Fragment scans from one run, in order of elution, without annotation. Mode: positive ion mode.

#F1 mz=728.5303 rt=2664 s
<pre>
146.982 (1.000)
164.989 (0.044)
184.073 (0.402)
226.954 (0.044)
339.292 (0.129)
340.288 (0.051)
413.209 (0.056)
442.237 (0.060)
523.471 (0.191)
524.479 (0.077)
545.452 (0.422)
546.458 (0.115)
666.494 (0.067)
669.450 (0.387)
670.451 (0.211)
671.466 (0.068)
685.417 (0.038)
728.521 (0.446)
</pre>

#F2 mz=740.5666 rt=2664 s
<pre>
146.982 (0.566)
164.010 (0.123)
165.171 (0.091)
184.074 (0.981)
185.078 (0.110)
226.951 (0.138)
401.934 (0.104)
535.509 (0.226)
536.520 (0.120)
549.495 (0.101)
557.489 (0.208)
603.543 (0.189)
603.752 (0.132)
604.539 (0.107)
681.485 (1.000)
682.489 (0.431)
683.479 (0.141)
740.557 (0.918)
</pre>

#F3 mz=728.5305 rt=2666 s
<pre>
95.084 (0.051)
146.982 (1.000)
164.993 (0.076)
184.073 (0.510)
185.079 (0.049)
339.291 (0.140)
413.209 (0.055)
479.341 (0.054)
500.314 (0.070)
523.475 (0.210)
524.475 (0.067)
545.453 (0.300)
546.457 (0.095)
666.476 (0.050)
669.448 (0.446)
670.449 (0.241)
671.453 (0.060)
728.520 (0.620)
</pre>

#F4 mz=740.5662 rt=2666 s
<pre>
135.129 (0.075)
146.983 (0.500)
158.962 (0.081)
164.010 (0.140)
181.087 (0.078)
184.074 (1.000)
265.972 (0.121)
411.224 (0.084)
535.509 (0.435)
536.521 (0.143)
555.471 (0.109)
557.494 (0.264)
558.490 (0.093)
599.520 (0.099)
603.535 (0.084)
681.481 (0.798)
682.489 (0.612)
683.487 (0.137)
</pre>

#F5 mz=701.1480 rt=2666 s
<pre>
136.999 (0.158)
158.963 (0.140)
184.073 (0.916)
211.018 (0.635)
212.024 (0.130)
226.952 (0.970)
285.036 (0.263)
362.926 (0.187)
467.104 (0.209)
468.098 (0.128)
541.120 (0.251)
633.149 (1.000)
634.151 (0.468)
635.146 (0.305)
655.129 (0.155)
656.135 (0.133)
657.131 (0.165)
658.139 (0.153)
</pre>

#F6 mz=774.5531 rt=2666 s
<pre>
124.999 (0.041)
146.002 (0.041)
146.980 (0.050)
164.010 (0.287)
184.074 (1.000)
185.077 (0.110)
196.009 (0.040)
226.952 (0.144)
361.276 (0.045)
385.273 (0.085)
387.290 (0.080)
430.926 (0.045)
437.178 (0.044)
635.155 (0.091)
731.506 (0.081)
732.493 (0.051)
771.570 (0.061)
772.586 (0.050)
</pre>

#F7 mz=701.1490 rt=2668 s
<pre>
184.074 (1.000)
211.019 (0.516)
226.952 (0.727)
285.035 (0.147)
294.936 (0.140)
327.224 (0.090)
362.929 (0.120)
430.911 (0.096)
467.101 (0.254)
541.117 (0.126)
543.112 (0.117)
633.151 (0.654)
634.150 (0.329)
635.147 (0.233)
636.142 (0.195)
637.157 (0.090)
655.130 (0.184)
656.137 (0.086)
</pre>

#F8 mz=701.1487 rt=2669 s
<pre>
184.073 (0.754)
211.019 (0.417)
226.953 (0.609)
285.035 (0.092)
327.231 (0.077)
339.290 (0.121)
362.925 (0.150)
393.081 (0.090)
467.101 (0.256)
541.115 (0.133)
633.150 (1.000)
634.151 (0.404)
635.147 (0.254)
636.150 (0.104)
655.130 (0.275)
656.134 (0.119)
657.127 (0.119)
658.136 (0.110)
</pre>

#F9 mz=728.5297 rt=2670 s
<pre>
146.982 (1.000)
147.988 (0.053)
164.011 (0.056)
184.072 (0.660)
211.208 (0.059)
226.953 (0.062)
339.290 (0.067)
385.237 (0.066)
472.283 (0.072)
523.467 (0.163)
542.491 (0.062)
545.455 (0.583)
546.457 (0.135)
547.462 (0.076)
666.488 (0.073)
669.446 (0.392)
670.448 (0.191)
725.564 (0.054)
</pre>

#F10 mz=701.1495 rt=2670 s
<pre>
158.965 (0.188)
184.073 (1.000)
211.019 (0.458)
212.018 (0.175)
226.950 (0.514)
285.038 (0.092)
294.940 (0.083)
362.928 (0.197)
467.103 (0.212)
541.121 (0.234)
542.120 (0.120)
633.148 (0.641)
634.150 (0.304)
635.149 (0.295)
636.148 (0.098)
655.132 (0.238)
656.130 (0.160)
657.140 (0.112)
</pre>

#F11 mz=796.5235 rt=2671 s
<pre>
146.981 (0.311)
164.009 (0.280)
184.073 (1.000)
463.943 (0.041)
546.446 (0.056)
612.496 (0.061)
654.550 (0.048)
669.449 (0.113)
670.440 (0.050)
728.522 (0.305)
729.530 (0.176)
730.533 (0.056)
735.509 (0.104)
736.514 (0.046)
737.550 (0.061)
738.547 (0.045)
757.494 (0.043)
794.584 (0.207)
</pre>

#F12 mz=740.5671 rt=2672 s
<pre>
146.982 (0.458)
164.013 (0.142)
184.074 (0.944)
185.077 (0.092)
195.006 (0.098)
226.953 (0.095)
385.227 (0.120)
535.508 (0.190)
536.506 (0.218)
557.498 (0.159)
603.535 (0.123)
633.166 (0.126)
681.484 (1.000)
682.486 (0.469)
683.479 (0.120)
684.486 (0.126)
685.429 (0.089)
740.557 (0.687)
</pre>

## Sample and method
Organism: Homo sapiens
Mass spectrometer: maXis
Study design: Sputum samples from people with cystic fibrosis are compared with samples from non-CF (healthy) individuals by LC-MS/MS on a maXis instrument. The design supports a comparison of disease groups.
Material: sputum
Clinical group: cystic fibrosis
Method: maXis instrument, HPLC
Project: CF sputum HPLC CF v non-CF maxis
Repository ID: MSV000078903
